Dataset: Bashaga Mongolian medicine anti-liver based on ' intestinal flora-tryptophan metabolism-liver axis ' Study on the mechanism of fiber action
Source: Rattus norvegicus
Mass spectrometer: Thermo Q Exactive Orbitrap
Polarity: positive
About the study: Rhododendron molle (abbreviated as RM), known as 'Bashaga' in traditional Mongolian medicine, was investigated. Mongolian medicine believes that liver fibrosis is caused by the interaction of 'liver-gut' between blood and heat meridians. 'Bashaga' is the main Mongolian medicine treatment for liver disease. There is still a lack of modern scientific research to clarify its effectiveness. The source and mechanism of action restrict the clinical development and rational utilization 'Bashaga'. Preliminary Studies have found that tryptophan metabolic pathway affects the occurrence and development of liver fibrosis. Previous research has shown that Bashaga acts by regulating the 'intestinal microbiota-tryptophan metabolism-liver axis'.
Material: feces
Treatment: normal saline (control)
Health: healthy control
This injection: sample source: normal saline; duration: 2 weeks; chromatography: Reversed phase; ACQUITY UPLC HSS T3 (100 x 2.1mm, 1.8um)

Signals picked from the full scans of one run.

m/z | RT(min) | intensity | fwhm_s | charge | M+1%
383.3140 | 10.66 | 8.1e5 | 11 | - | -
130.1544 | 10.66 | 8.0e5 | 49 | - | -
356.3163 | 10.66 | 5.3e5 | 13 | - | -
130.5336 | 10.66 | 5.2e5 | 34 | - | -
643.4545 | 10.66 | 4.9e5 | 21 | - | -
473.3456 | 10.66 | 4.8e5 | 19 | - | -
661.4653 | 10.66 | 4.8e5 | 36 | - | -
631.4911 | 10.66 | 4.2e5 | 28 | 1 | 56
228.2327 | 10.66 | 3.7e5 | 17 | - | -
100.9572 | 10.66 | 3.7e5 | 28 | - | -
611.4646 | 10.66 | 3.6e5 | 30 | - | -
295.2270 | 10.66 | 3.6e5 | 19 | - | -
416.3649 | 10.70 | 1.8e6 | 19 | 1 | 30
415.3574 | 10.70 | 1.8e6 | 17 | - | -
369.2616 | 10.70 | 1.0e6 | 9 | - | -
364.3058 | 10.70 | 9.7e5 | 11 | - | -
433.3680 | 10.70 | 9.3e5 | 13 | 1 | 28
936.6828 | 10.70 | 8.4e5 | 9 | - | -
182.0181 | 10.70 | 6.7e5 | 62 | - | -
892.6567 | 10.73 | 1.7e6 | 9 | 1 | 50
109.0229 | 10.73 | 1.6e6 | 49 | - | -
446.8325 | 10.73 | 1.2e6 | 6 | - | -
460.3009 | 10.73 | 8.1e5 | 11 | - | -
141.9588 | 10.73 | 7.7e5 | 58 | - | -
501.3572 | 10.73 | 1.9e5 | 11 | - | -
853.5854 | 10.77 | 1.5e6 | 9 | - | -
484.3526 | 10.77 | 1.4e6 | 6 | - | -
443.3523 | 10.77 | 1.2e6 | 11 | - | -
438.2876 | 10.77 | 8.7e5 | 9 | - | -
179.9858 | 10.77 | 5.5e5 | 55 | - | -
111.9849 | 10.77 | 3.5e5 | 53 | - | -
433.3312 | 10.77 | 3.5e5 | 19 | - | -
130.9667 | 10.77 | 2.7e5 | 49 | - | -
283.2634 | 10.80 | 1.8e6 | 6 | - | -
315.2897 | 10.80 | 1.5e6 | 6 | - | -
357.3003 | 10.80 | 1.3e6 | 9 | - | -
527.3561 | 10.80 | 7.4e5 | 6 | - | -
602.4322 | 10.80 | 5.3e5 | 17 | - | -
135.1171 | 10.80 | 4.6e5 | 9 | - | -
483.3091 | 10.80 | 2.9e5 | 30 | - | -
483.3459 | 10.80 | 2.6e5 | 21 | - | -
637.4422 | 10.80 | 2.3e5 | 17 | - | -
158.1542 | 10.80 | 2.3e5 | 15 | - | -
575.4676 | 10.84 | 1.9e6 | 49 | 1 | 55
658.4005 | 10.84 | 4.8e5 | 47 | - | -
201.2369 | 10.84 | 4.7e5 | 17 | - | -
206.0207 | 10.84 | 2.7e5 | 47 | - | -
345.7062 | 10.84 | 2.7e5 | 17 | - | -
397.3468 | 10.84 | 2.6e5 | 8 | - | -
519.2781 | 10.84 | 2.1e5 | 15 | - | -
384.2386 | 10.84 | 1.0e5 | 17 | - | -
421.3101 | 10.88 | 1.9e6 | 13 | - | -
629.4174 | 10.88 | 1.8e6 | 13 | 1 | 43
439.3212 | 10.88 | 1.3e6 | 8 | - | -
425.3781 | 10.88 | 4.1e5 | 13 | - | -
316.1834 | 10.88 | 2.9e5 | 13 | - | -
463.8453 | 10.88 | 2.6e5 | 15 | - | -
183.9890 | 10.88 | 2.0e5 | 49 | - | -
833.4802 | 10.88 | 1.1e5 | 11 | - | -
584.4225 | 10.91 | 8.8e5 | 9 | - | -
399.3260 | 10.91 | 7.6e5 | 25 | - | -
165.0913 | 10.91 | 6.4e5 | 15 | - | -
401.3417 | 10.91 | 5.6e5 | 17 | - | -
533.3274 | 10.91 | 5.2e5 | 23 | 2 | 75
383.3323 | 10.91 | 4.4e5 | 19 | - | -
775.4378 | 10.91 | 3.1e5 | 25 | - | -
210.9980 | 10.91 | 3.0e5 | 34 | - | -
243.9418 | 10.91 | 2.6e5 | 34 | - | -
465.8216 | 10.91 | 2.3e5 | 8 | - | -
331.2634 | 10.91 | 2.3e5 | 13 | - | -
296.2952 | 10.95 | 4.3e5 | 13 | - | -
441.3310 | 10.95 | 4.2e5 | 13 | - | -
364.2332 | 10.95 | 3.9e5 | 57 | - | -
431.1890 | 10.95 | 2.7e5 | 27 | - | -
165.1138 | 10.95 | 2.6e5 | 59 | - | -
200.2184 | 10.95 | 2.5e5 | 25 | - | -
421.7948 | 10.95 | 2.4e5 | 17 | - | -
409.3471 | 10.95 | 2.3e5 | 19 | - | -
125.0906 | 10.95 | 2.1e5 | 17 | - | -
130.1543 | 10.98 | 9.1e5 | 17 | - | -
230.1402 | 10.98 | 5.0e5 | 124 | - | -
188.9789 | 10.98 | 4.0e5 | 23 | - | -
443.8079 | 10.98 | 3.3e5 | 30 | - | -
670.3645 | 10.98 | 2.9e5 | 98 | - | -
721.3258 | 10.98 | 2.8e5 | 55 | - | -
821.6026 | 10.98 | 2.8e5 | 49 | - | -
341.2300 | 10.98 | 2.8e5 | 15 | - | -
389.2487 | 10.98 | 2.7e5 | 36 | - | -
200.2070 | 10.98 | 2.3e5 | 13 | - | -
299.2584 | 11.02 | 1.8e6 | 8 | - | -
281.2477 | 11.02 | 9.8e5 | 17 | - | -
201.2353 | 11.02 | 7.6e5 | 94 | - | -
382.3319 | 11.02 | 6.8e5 | 13 | - | -
331.2072 | 11.02 | 5.1e5 | 8 | - | -
587.3832 | 11.02 | 4.2e5 | 30 | - | -
247.1670 | 11.02 | 3.9e5 | 104 | - | -
446.7664 | 11.02 | 3.7e5 | 11 | - | -
440.2859 | 11.02 | 3.2e5 | 38 | - | -
226.9518 | 11.02 | 2.4e5 | 32 | - | -
443.1836 | 11.02 | 2.4e5 | 19 | - | -
158.0967 | 11.02 | 2.0e5 | 25 | - | -
481.3660 | 11.05 | 1.8e6 | 27 | - | -
441.3733 | 11.05 | 9.9e5 | 25 | 1 | 37
370.3319 | 11.05 | 9.1e5 | 6 | - | -
643.4909 | 11.05 | 5.1e5 | 44 | - | -
600.3888 | 11.05 | 4.8e5 | 23 | - | -
476.4104 | 11.05 | 4.5e5 | 8 | - | -
517.3718 | 11.05 | 3.8e5 | 27 | - | -
504.4422 | 11.05 | 3.3e5 | 11 | - | -
632.4579 | 11.05 | 2.9e5 | 19 | - | -
199.9757 | 11.05 | 2.9e5 | 34 | - | -
690.4031 | 11.05 | 2.4e5 | 19 | - | -
642.4411 | 11.05 | 2.3e5 | 25 | - | -
864.6241 | 11.05 | 2.2e5 | 17 | - | -
528.3182 | 11.05 | 2.0e5 | 30 | - | -
229.1953 | 11.09 | 1.9e6 | 8 | - | -
191.1797 | 11.09 | 1.7e6 | 8 | - | -
215.1796 | 11.09 | 1.6e6 | 8 | - | -
219.1746 | 11.09 | 1.4e6 | 8 | - | -
133.1015 | 11.09 | 1.3e6 | 8 | - | -
245.2264 | 11.09 | 1.3e6 | 8 | - | -
631.4910 | 11.09 | 1.0e6 | 38 | - | -
163.1484 | 11.09 | 9.6e5 | 10 | - | -
161.1327 | 11.09 | 8.8e5 | 10 | - | -
109.1018 | 11.09 | 8.2e5 | 6 | - | -
575.3955 | 11.09 | 8.0e5 | 13 | - | -
147.1171 | 11.09 | 7.9e5 | 8 | - | -
119.0860 | 11.09 | 7.4e5 | 8 | - | -
121.1016 | 11.09 | 6.1e5 | 8 | - | -
123.1172 | 11.09 | 5.9e5 | 13 | - | -
135.1171 | 11.09 | 5.4e5 | 8 | - | -
611.4295 | 11.09 | 5.3e5 | 21 | - | -
149.1328 | 11.09 | 5.3e5 | 17 | - | -
595.4917 | 11.09 | 5.2e5 | 15 | - | -
243.2111 | 11.09 | 4.5e5 | 6 | - | -
687.4800 | 11.09 | 3.3e5 | 13 | - | -
558.3847 | 11.09 | 2.7e5 | 21 | - | -
422.2749 | 11.09 | 2.4e5 | 17 | - | -
202.2386 | 11.09 | 2.3e5 | 51 | - | -
475.3409 | 11.09 | 2.1e5 | 19 | - | -
200.2554 | 11.09 | 2.1e5 | 34 | - | -
425.3038 | 11.09 | 1.2e5 | 13 | - | -
413.3243 | 11.12 | 1.7e6 | 6 | - | -
284.2950 | 11.12 | 1.5e6 | 13 | - | -
369.2980 | 11.12 | 1.2e6 | 13 | - | -
408.3691 | 11.12 | 1.2e6 | 9 | - | -
391.3421 | 11.12 | 9.3e5 | 9 | - | -
643.4552 | 11.12 | 8.3e5 | 36 | 1 | 58
324.2018 | 11.12 | 4.2e5 | 141 | - | -
557.4456 | 11.12 | 3.2e5 | 19 | - | -
531.3689 | 11.16 | 1.2e6 | 6 | - | -
430.3318 | 11.16 | 1.1e6 | 11 | - | -
397.3834 | 11.16 | 1.1e6 | 19 | 1 | 35
130.1544 | 11.16 | 9.6e5 | 42 | - | -
553.3838 | 11.16 | 8.5e5 | 13 | - | -
429.3368 | 11.16 | 8.2e5 | 11 | - | -
661.4072 | 11.16 | 6.4e5 | 13 | - | -
527.3606 | 11.16 | 5.6e5 | 6 | - | -
471.2998 | 11.16 | 3.8e5 | 32 | - | -
603.3647 | 11.16 | 3.3e5 | 34 | - | -
364.3426 | 11.16 | 3.2e5 | 9 | - | -
612.3231 | 11.16 | 2.5e5 | 77 | - | -
371.1017 | 11.19 | 1.9e6 | 6 | - | -
554.1763 | 11.19 | 1.4e6 | 6 | - | -
431.3527 | 11.19 | 4.1e5 | 11 | - | -
228.1963 | 11.19 | 3.4e5 | 17 | - | -
470.2761 | 11.19 | 3.2e5 | 68 | - | -
636.4869 | 11.19 | 2.7e5 | 11 | - | -
611.4653 | 11.23 | 8.3e5 | 34 | - | -
646.4740 | 11.23 | 7.8e5 | 27 | - | -
371.2409 | 11.23 | 6.5e5 | 34 | - | -
961.6078 | 11.23 | 6.2e5 | 6 | - | -
165.0913 | 11.23 | 5.0e5 | 6 | - | -
432.7688 | 11.23 | 4.1e5 | 32 | - | -
589.4818 | 11.23 | 3.1e5 | 11 | - | -
562.3481 | 11.23 | 3.0e5 | 11 | - | -
568.5671 | 11.23 | 1.9e5 | 17 | - | -
630.4426 | 11.23 | 1.9e5 | 32 | - | -
612.4312 | 11.23 | 1.8e5 | 25 | - | -
396.3476 | 11.26 | 1.5e6 | 8 | - | -
395.2208 | 11.26 | 1.3e6 | 8 | - | -
912.6262 | 11.26 | 9.9e5 | 8 | - | -
868.6007 | 11.26 | 9.5e5 | 6 | - | -
363.3101 | 11.26 | 3.8e5 | 13 | - | -
465.1656 | 11.26 | 3.7e5 | 47 | - | -
431.3891 | 11.26 | 2.9e5 | 19 | - | -
504.3065 | 11.26 | 2.4e5 | 36 | - | -
354.3367 | 11.30 | 8.6e5 | 8 | - | -
426.2338 | 11.30 | 2.5e5 | 38 | - | -
200.2698 | 11.30 | 2.4e5 | 28 | - | -
200.2081 | 11.30 | 2.3e5 | 32 | - | -
303.2727 | 11.30 | 2.2e5 | 30 | - | -
123.9412 | 11.30 | 1.7e5 | 13 | - | -
275.2779 | 11.30 | 1.7e5 | 19 | - | -
647.4862 | 11.33 | 1.4e6 | 17 | 1 | 52
780.5460 | 11.33 | 6.1e5 | 11 | - | -
297.2426 | 11.33 | 4.6e5 | 17 | - | -
584.4228 | 11.33 | 3.4e5 | 25 | - | -
259.2058 | 11.37 | 1.8e6 | 6 | - | -
177.1641 | 11.37 | 1.6e6 | 9 | - | -
175.1485 | 11.37 | 1.4e6 | 11 | - | -
327.2686 | 11.37 | 1.3e6 | 6 | - | -
421.3682 | 11.37 | 1.3e6 | 9 | - | -
189.1641 | 11.37 | 8.5e5 | 9 | - | -
468.3866 | 11.37 | 8.3e5 | 11 | - | -
689.4011 | 11.37 | 5.3e5 | 34 | - | -
201.1639 | 11.37 | 5.2e5 | 11 | - | -
641.4379 | 11.37 | 4.8e5 | 32 | - | -
135.1171 | 11.37 | 4.3e5 | 11 | - | -
473.3089 | 11.37 | 3.0e5 | 45 | - | -
447.2569 | 11.37 | 2.8e5 | 28 | - | -
505.2990 | 11.37 | 2.6e5 | 17 | - | -
513.4194 | 11.37 | 2.5e5 | 15 | - | -
574.4546 | 11.37 | 2.3e5 | 40 | - | -
572.3645 | 11.37 | 2.1e5 | 38 | - | -
326.1968 | 11.37 | 1.0e5 | 15 | - | -
413.3419 | 11.40 | 1.7e6 | 8 | 1 | 32
384.3476 | 11.40 | 1.5e6 | 15 | 1 | 25
483.3823 | 11.40 | 1.2e6 | 11 | 1 | 35
627.4607 | 11.40 | 7.0e5 | 26 | 1 | 51
111.0670 | 11.40 | 4.6e5 | 34 | - | -
397.3486 | 11.40 | 4.4e5 | 23 | - | -
689.4956 | 11.40 | 4.3e5 | 13 | - | -
599.4109 | 11.40 | 4.1e5 | 13 | - | -
581.4387 | 11.40 | 3.7e5 | 8 | - | -
721.5768 | 11.40 | 3.4e5 | 25 | - | -
625.4440 | 11.40 | 3.2e5 | 36 | - | -
243.0841 | 11.40 | 3.0e5 | 40 | - | -
573.4133 | 11.40 | 2.6e5 | 19 | - | -
393.3151 | 11.40 | 2.5e5 | 8 | - | -
311.1855 | 11.40 | 1.9e5 | 17 | - | -
380.2097 | 11.44 | 1.2e6 | 15 | 1 | 26
828.6034 | 11.44 | 8.3e5 | 8 | - | -
201.2349 | 11.44 | 8.3e5 | 68 | - | -
469.3295 | 11.44 | 7.4e5 | 15 | - | -
629.4746 | 11.44 | 7.2e5 | 11 | 1 | 38
455.3137 | 11.44 | 6.5e5 | 15 | - | -
605.4766 | 11.44 | 4.9e5 | 17 | - | -
357.1472 | 11.44 | 4.9e5 | 17 | - | -
445.2778 | 11.44 | 4.8e5 | 11 | - | -
418.3442 | 11.44 | 4.7e5 | 13 | - | -
501.3557 | 11.44 | 3.8e5 | 13 | - | -
612.4680 | 11.44 | 3.4e5 | 32 | - | -
395.3318 | 11.44 | 3.3e5 | 8 | - | -
556.5305 | 11.44 | 3.3e5 | 15 | - | -
265.2529 | 11.44 | 3.2e5 | 11 | - | -
427.3199 | 11.44 | 3.0e5 | 13 | - | -
283.2635 | 11.44 | 3.0e5 | 11 | - | -
490.3897 | 11.44 | 2.9e5 | 17 | - | -
442.1249 | 11.44 | 2.2e5 | 13 | - | -
456.2804 | 11.44 | 1.9e5 | 17 | - | -
270.3308 | 11.44 | 1.7e5 | 17 | - | -
479.3504 | 11.47 | 8.1e5 | 13 | - | -
439.3583 | 11.47 | 5.0e5 | 11 | - | -
382.2438 | 11.47 | 3.9e5 | 47 | - | -
632.4945 | 11.47 | 3.9e5 | 36 | - | -
101.0715 | 11.47 | 2.4e5 | 72 | - | -
507.2319 | 11.47 | 2.2e5 | 13 | - | -
584.3584 | 11.51 | 6.9e5 | 9 | - | -
740.5528 | 11.51 | 6.6e5 | 9 | - | -
435.3238 | 11.51 | 3.5e5 | 8 | - | -
446.7663 | 11.51 | 2.4e5 | 19 | - | -
409.3104 | 11.51 | 1.8e5 | 17 | - | -
722.5804 | 11.51 | 1.6e5 | 23 | - | -
483.3449 | 11.55 | 1.0e6 | 9 | - | -
645.4118 | 11.55 | 8.6e5 | 17 | 1 | 45
696.5254 | 11.55 | 5.5e5 | 6 | - | -
671.4864 | 11.55 | 2.9e5 | 13 | - | -
613.4806 | 11.55 | 2.8e5 | 15 | - | -
279.1592 | 11.55 | 1.8e5 | 11 | - | -
125.0713 | 11.55 | 1.7e5 | 26 | - | -
331.2676 | 11.55 | 1.5e5 | 21 | - | -
415.3571 | 11.58 | 3.1e5 | 13 | - | -
397.3105 | 11.58 | 3.0e5 | 11 | - | -
369.3514 | 11.58 | 2.5e5 | 26 | - | -
557.4574 | 11.58 | 2.3e5 | 21 | - | -
461.3626 | 11.58 | 2.3e5 | 11 | - | -
210.1573 | 11.58 | 2.2e5 | 13 | - | -
284.2949 | 11.62 | 1.2e6 | 9 | - | -
447.3472 | 11.62 | 6.5e5 | 40 | - | -
360.8574 | 11.62 | 3.7e5 | 45 | - | -
443.1837 | 11.62 | 1.7e5 | 23 | - | -
130.1992 | 11.62 | 1.0e5 | 21 | - | -
281.2480 | 11.65 | 1.4e6 | 9 | - | -
595.4914 | 11.65 | 6.5e5 | 15 | 1 | 45
441.3732 | 11.65 | 6.3e5 | 15 | - | -
263.2371 | 11.65 | 6.1e5 | 6 | - | -
439.3211 | 11.65 | 5.7e5 | 17 | - | -
297.2426 | 11.65 | 5.7e5 | 11 | - | -
429.3743 | 11.65 | 3.9e5 | 15 | - | -
441.3312 | 11.65 | 3.8e5 | 17 | - | -
587.4671 | 11.65 | 3.4e5 | 58 | - | -
448.3507 | 11.65 | 3.3e5 | 26 | - | -
577.4832 | 11.69 | 8.6e5 | 11 | 1 | 43
593.4782 | 11.69 | 7.6e5 | 23 | 1 | 55
165.0914 | 11.69 | 6.2e5 | 9 | - | -
385.3833 | 11.69 | 2.3e5 | 21 | - | -
601.3631 | 11.69 | 2.2e5 | 38 | - | -
121.0653 | 11.69 | 2.1e5 | 26 | - | -
130.1548 | 11.72 | 9.1e5 | 47 | - | -
411.3626 | 11.72 | 8.6e5 | 11 | - | -
302.1860 | 11.72 | 2.7e5 | 19 | - | -
833.4785 | 11.72 | 2.5e5 | 15 | - | -
701.4810 | 11.72 | 2.2e5 | 21 | - | -
182.0093 | 11.72 | 2.1e5 | 43 | - | -
421.7948 | 11.72 | 2.0e5 | 19 | - | -
385.2565 | 11.72 | 2.0e5 | 13 | - | -
774.4123 | 11.72 | 1.9e5 | 40 | - | -
381.3520 | 11.72 | 1.7e5 | 15 | - | -
201.2282 | 11.72 | 1.2e5 | 19 | - | -
310.3107 | 11.76 | 1.0e6 | 6 | - | -
187.1268 | 11.76 | 3.4e5 | 57 | - | -
100.9572 | 11.76 | 2.1e5 | 19 | - | -
507.3693 | 11.76 | 1.8e5 | 19 | - | -
443.3524 | 11.79 | 9.9e5 | 26 | - | -
611.1849 | 11.79 | 3.8e5 | 24 | - | -
686.2019 | 11.79 | 2.3e5 | 34 | - | -
622.5037 | 11.79 | 1.9e5 | 19 | - | -
335.1231 | 11.79 | 1.8e5 | 30 | - | -
302.2328 | 11.79 | 1.8e5 | 11 | - | -
413.3418 | 11.83 | 1.4e6 | 9 | - | -
454.3417 | 11.83 | 1.3e6 | 9 | 1 | 41
414.3477 | 11.83 | 9.5e5 | 9 | - | -
429.3365 | 11.83 | 4.2e5 | 11 | - | -
443.2960 | 11.83 | 3.6e5 | 13 | - | -
471.3443 | 11.83 | 2.9e5 | 19 | - | -
427.3574 | 11.87 | 1.9e6 | 9 | 1 | 36
600.4167 | 11.87 | 7.3e5 | 11 | - | -
545.3231 | 11.87 | 3.1e5 | 17 | - | -
256.2638 | 11.90 | 1.5e6 | 9 | - | -
399.3259 | 11.90 | 7.1e5 | 11 | - | -
526.3951 | 11.90 | 4.1e5 | 26 | - | -
184.0178 | 11.90 | 2.3e5 | 15 | - | -
857.6035 | 11.90 | 1.9e5 | 30 | - | -
751.3709 | 11.90 | 1.1e5 | 17 | - | -
411.3262 | 11.94 | 1.2e6 | 13 | - | -
610.1845 | 11.94 | 6.2e5 | 36 | - | -
371.2406 | 11.94 | 3.6e5 | 11 | - | -
854.8686 | 11.94 | 3.3e5 | 6 | - | -
383.3309 | 11.94 | 2.7e5 | 11 | - | -
303.2725 | 11.94 | 2.5e5 | 17 | - | -
115.0952 | 11.94 | 2.0e5 | 19 | - | -
382.1861 | 11.94 | 1.8e5 | 32 | - | -
401.3416 | 11.97 | 1.3e6 | 13 | 1 | 28
312.3264 | 11.97 | 1.3e6 | 6 | - | -
431.3523 | 11.97 | 9.5e5 | 11 | - | -
393.3521 | 11.97 | 9.1e5 | 6 | - | -
419.3520 | 11.97 | 7.4e5 | 9 | - | -
537.3966 | 11.97 | 7.2e5 | 19 | - | -
423.3237 | 11.97 | 6.5e5 | 13 | - | -
555.4049 | 11.97 | 5.9e5 | 6 | - | -
399.3991 | 11.97 | 5.2e5 | 21 | - | -
556.4075 | 11.97 | 4.6e5 | 13 | - | -
177.1640 | 11.97 | 4.2e5 | 9 | - | -
440.2281 | 11.97 | 4.2e5 | 100 | - | -
217.1956 | 11.97 | 4.0e5 | 24 | - | -
684.2030 | 11.97 | 4.0e5 | 43 | - | -
189.1640 | 11.97 | 3.6e5 | 15 | - | -
685.2034 | 11.97 | 3.0e5 | 39 | - | -
172.1527 | 11.97 | 2.9e5 | 13 | - | -
325.9375 | 11.97 | 2.8e5 | 15 | - | -
149.1327 | 11.97 | 2.0e5 | 32 | - | -
456.2809 | 11.97 | 1.9e5 | 30 | - | -
733.3614 | 11.97 | 1.8e5 | 17 | - | -
202.2385 | 11.97 | 1.6e5 | 34 | - | -
663.3560 | 11.97 | 1.1e5 | 17 | - | -
171.0999 | 11.97 | 1.0e5 | 19 | - | -
279.1592 | 11.97 | 9.2e4 | 24 | - | -
475.2859 | 12.01 | 3.2e5 | 13 | - | -
200.1615 | 12.01 | 2.6e5 | 36 | - | -
423.3626 | 12.04 | 5.0e5 | 9 | - | -
603.3645 | 12.04 | 3.1e5 | 30 | - | -
200.2096 | 12.04 | 1.4e5 | 26 | - | -
200.2007 | 12.04 | 1.1e5 | 21 | - | -
200.2159 | 12.08 | 3.2e5 | 53 | - | -
774.4113 | 12.08 | 1.2e5 | 21 | - | -
645.4125 | 12.12 | 1.1e6 | 13 | 1 | 50
605.4216 | 12.12 | 5.8e5 | 11 | 1 | 47
165.9911 | 12.12 | 4.5e5 | 47 | - | -
443.8072 | 12.12 | 4.2e5 | 17 | - | -
382.2437 | 12.12 | 4.0e5 | 21 | - | -
640.4575 | 12.12 | 3.5e5 | 28 | - | -
200.2672 | 12.12 | 3.3e5 | 34 | - | -
857.1108 | 12.12 | 3.1e5 | 13 | - | -
841.1103 | 12.12 | 2.5e5 | 11 | - | -
167.9866 | 12.12 | 2.0e5 | 26 | - | -
119.1265 | 12.12 | 1.1e5 | 17 | - | -
576.4709 | 12.12 | 9.4e4 | 13 | - | -
126.0665 | 12.15 | 3.0e5 | 70 | - | -
274.2378 | 12.15 | 2.5e5 | 13 | - | -
317.9576 | 12.15 | 2.4e5 | 19 | - | -
425.3052 | 12.19 | 7.8e5 | 9 | - | -
142.9838 | 12.19 | 5.0e5 | 28 | - | -
133.0332 | 12.19 | 4.0e5 | 38 | - | -
108.5181 | 12.19 | 3.5e5 | 17 | - | -
465.8211 | 12.19 | 3.1e5 | 15 | - | -
397.3468 | 12.19 | 2.7e5 | 13 | - | -
143.9591 | 12.19 | 2.6e5 | 19 | - | -
101.5093 | 12.19 | 1.0e5 | 26 | - | -
326.9038 | 12.19 | 9.3e4 | 17 | - | -
